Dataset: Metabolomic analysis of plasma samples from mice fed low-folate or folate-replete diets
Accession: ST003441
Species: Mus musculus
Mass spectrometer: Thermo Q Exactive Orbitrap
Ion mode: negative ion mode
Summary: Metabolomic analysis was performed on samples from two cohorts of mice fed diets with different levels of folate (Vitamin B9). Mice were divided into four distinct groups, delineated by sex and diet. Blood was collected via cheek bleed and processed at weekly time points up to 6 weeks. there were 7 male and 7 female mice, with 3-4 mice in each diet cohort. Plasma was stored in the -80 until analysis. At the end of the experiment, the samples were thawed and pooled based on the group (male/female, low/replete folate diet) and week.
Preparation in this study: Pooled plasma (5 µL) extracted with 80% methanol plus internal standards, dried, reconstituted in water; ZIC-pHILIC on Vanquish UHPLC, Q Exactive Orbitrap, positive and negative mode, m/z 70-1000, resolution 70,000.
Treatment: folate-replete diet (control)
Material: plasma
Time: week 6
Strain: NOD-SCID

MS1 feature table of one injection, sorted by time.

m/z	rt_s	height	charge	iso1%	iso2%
189.077	573	5.9e4	-	-	-
585.126	573	5.6e4	-	-	-
357.940	573	4.6e4	-	-	-
213.077	573	4.6e4	-	-	-
270.096	573	3.5e4	-	-	-
164.000	574	1.3e5	-	-	-
293.082	574	9.4e4	-	-	-
299.970	574	7.8e4	-	-	-
124.023	574	6.2e4	-	-	-
310.997	574	6.0e4	-	-	-
433.975	574	4.6e4	-	-	-
218.807	574	4.4e4	-	-	-
418.114	574	4.4e4	-	-	-
336.099	574	4.2e4	-	-	-
508.005	574	3.9e4	-	-	-
138.056	574	3.5e4	-	-	-
273.000	576	2.4e5	-	-	-
818.561	576	1.9e5	-	-	-
278.043	576	1.4e5	-	-	-
216.831	576	1.3e5	-	-	-
202.120	576	9.2e4	-	-	-
419.958	576	6.7e4	-	-	-
298.973	576	5.9e4	-	-	-
221.155	576	4.9e4	-	-	-
300.025	576	4.8e4	-	-	-
153.029	576	3.7e4	-	-	-
214.833	577	3.3e5	-	-	-
145.051	577	2.8e5	-	-	-
222.044	577	1.8e5	-	-	-
170.834	577	1.7e5	-	-	-
168.837	577	1.0e5	-	-	-
99.045	577	9.7e4	-	-	-
401.947	577	8.5e4	-	-	-
220.808	577	5.5e4	-	-	-
273.008	577	5.0e4	-	-	-
236.078	577	4.1e4	-	-	-
174.829	577	4.1e4	-	-	-
225.796	578	2.5e5	-	-	-
206.011	578	1.0e5	-	-	-
453.928	578	8.5e4	-	-	-
218.011	578	7.3e4	-	-	-
293.099	578	6.4e4	-	-	-
313.052	578	5.4e4	-	-	-
216.811	578	4.7e4	-	-	-
232.083	578	3.9e4	-	-	-
221.801	579	3.5e5	1	9	-
208.935	579	3.2e5	-	-	-
210.932	579	1.3e5	-	-	-
265.020	579	9.5e4	-	-	-
170.046	579	9.2e4	-	-	-
193.036	579	7.1e4	-	-	-
218.811	579	6.4e4	-	-	-
342.099	579	6.0e4	-	-	-
314.041	579	5.1e4	-	-	-
305.012	579	4.0e4	-	-	-
148.991	579	3.8e4	-	-	-
225.100	580	2.8e5	1	11	-
144.067	580	9.4e4	-	-	-
298.990	580	6.1e4	-	-	-
313.114	580	4.6e4	-	-	-
301.060	580	4.3e4	-	-	-
342.997	580	3.5e4	-	-	-
166.030	581	9.6e4	-	-	-
288.909	581	5.5e4	-	-	-
298.115	581	4.0e4	-	-	-
364.080	581	3.9e4	-	-	-
162.961	581	3.8e4	-	-	-
207.037	581	3.6e4	-	-	-
286.912	583	1.4e5	-	-	-
261.073	583	1.0e5	-	-	-
86.025	583	7.3e4	-	-	-
597.601	583	4.0e4	-	-	-
96.009	583	3.9e4	-	-	-
184.062	583	3.7e4	-	-	-
118.981	583	3.7e4	-	-	-
324.094	584	4.2e5	1	13	-
204.052	584	1.4e5	-	-	-
239.065	584	1.3e5	-	-	-
199.073	584	1.3e5	-	-	-
319.028	584	1.0e5	-	-	-
161.057	584	6.0e4	-	-	-
236.106	584	4.9e4	-	-	-
180.031	584	4.2e4	-	-	-
243.147	584	3.6e4	-	-	-
298.914	584	3.5e4	-	-	-
896.910	585	1.6e5	1	54	-
243.063	585	1.1e5	-	-	-
255.039	585	6.0e4	-	-	-
232.047	585	5.2e4	-	-	-
898.413	585	3.8e4	-	-	-
136.041	585	3.8e4	-	-	-
272.087	586	1.5e5	-	-	-
329.031	586	8.5e4	-	-	-
433.058	586	5.0e4	-	-	-
231.982	586	4.5e4	-	-	-
198.039	586	4.2e4	-	-	-
231.060	587	3.6e5	-	-	-
251.032	587	2.4e5	-	-	-
265.083	587	2.1e5	-	-	-
288.106	587	2.0e5	-	-	-
238.109	587	1.2e5	-	-	-
148.062	587	9.2e4	-	-	-
308.043	587	8.5e4	-	-	-
233.925	587	8.5e4	-	-	-
144.028	587	7.6e4	-	-	-
446.152	587	6.8e4	-	-	-
253.042	587	5.2e4	-	-	-
211.098	587	4.3e4	-	-	-
173.057	587	4.3e4	-	-	-
294.069	587	3.8e4	-	-	-
281.087	587	3.8e4	-	-	-
413.086	587	3.7e4	-	-	-
315.124	587	3.7e4	-	-	-
186.039	587	3.5e4	-	-	-
74.025	589	4.0e5	-	-	-
282.008	589	1.8e5	-	-	-
355.979	589	1.7e5	-	-	-
235.067	589	1.4e5	-	-	-
337.078	589	9.7e4	-	-	-
337.968	589	9.7e4	-	-	-
292.892	589	8.9e4	-	-	-
279.000	589	8.6e4	-	-	-
292.085	589	7.8e4	-	-	-
187.062	589	6.1e4	-	-	-
279.998	589	6.0e4	-	-	-
182.013	589	5.6e4	-	-	-
265.148	589	5.4e4	-	-	-
217.072	589	5.0e4	-	-	-
238.040	589	4.5e4	-	-	-
208.009	589	4.5e4	-	-	-
312.732	589	4.5e4	-	-	-
310.130	589	3.7e4	-	-	-
139.007	590	3.3e5	-	-	-
191.057	590	1.0e5	-	-	-
329.125	590	8.1e4	-	-	-
189.041	590	8.0e4	-	-	-
219.993	590	7.9e4	-	-	-
205.072	590	5.5e4	-	-	-
72.009	590	5.5e4	-	-	-
145.992	590	5.4e4	-	-	-
307.115	590	5.2e4	-	-	-
371.067	590	4.4e4	-	-	-
538.003	590	4.2e4	-	-	-
597.936	590	4.1e4	-	-	-
461.160	590	3.9e4	-	-	-
302.056	590	3.6e4	-	-	-
382.101	591	3.2e5	1	20	-
897.412	591	1.6e5	-	-	-
301.114	591	1.4e5	-	-	-
340.068	591	1.3e5	1	19	-
260.078	591	1.2e5	-	-	-
77.029	591	1.1e5	-	-	-
175.062	591	8.7e4	-	-	-
342.141	591	4.3e4	-	-	-
144.016	591	3.7e4	-	-	-
239.141	592	1.0e5	-	-	-
146.039	592	6.2e4	-	-	-
201.077	592	4.8e4	-	-	-
323.096	592	4.6e4	-	-	-
144.111	592	4.3e4	-	-	-
208.021	592	4.2e4	-	-	-
299.104	593	1.7e5	-	-	-
79.957	593	9.0e4	-	-	-
404.003	593	9.0e4	-	-	-
397.989	593	8.6e4	-	-	-
483.139	593	7.5e4	-	-	-
354.153	593	7.5e4	-	-	-
299.057	593	7.5e4	-	-	-
293.043	593	7.2e4	-	-	-
494.176	593	4.8e4	-	-	-
215.093	593	4.0e4	-	-	-
518.163	593	3.7e4	-	-	-
381.080	593	3.6e4	-	-	-
151.057	594	4.2e5	-	-	-
129.033	594	3.1e5	-	-	-
168.028	594	2.6e5	-	-	-
102.056	594	2.5e5	-	-	-
321.086	594	2.0e5	-	-	-
321.096	594	1.4e5	-	-	-
315.082	594	9.6e4	-	-	-
320.012	594	7.6e4	-	-	-
343.077	594	6.5e4	-	-	-
349.091	594	4.1e4	-	-	-
113.061	594	3.9e4	-	-	-
94.984	594	3.8e4	-	-	-
363.148	594	3.6e4	-	-	-
162.077	594	3.6e4	-	-	-
349.138	596	2.9e5	1	7	-
107.067	596	2.2e5	-	-	-
371.120	596	1.4e5	-	-	-
426.032	596	9.4e4	-	-	-
151.063	596	8.3e4	-	-	-
327.109	596	7.2e4	-	-	-
408.021	596	6.7e4	-	-	-
133.046	596	6.3e4	-	-	-
326.026	596	6.0e4	-	-	-
230.046	596	5.9e4	-	-	-
321.142	596	5.5e4	-	-	-
169.025	596	5.3e4	-	-	-
327.156	596	5.1e4	-	-	-
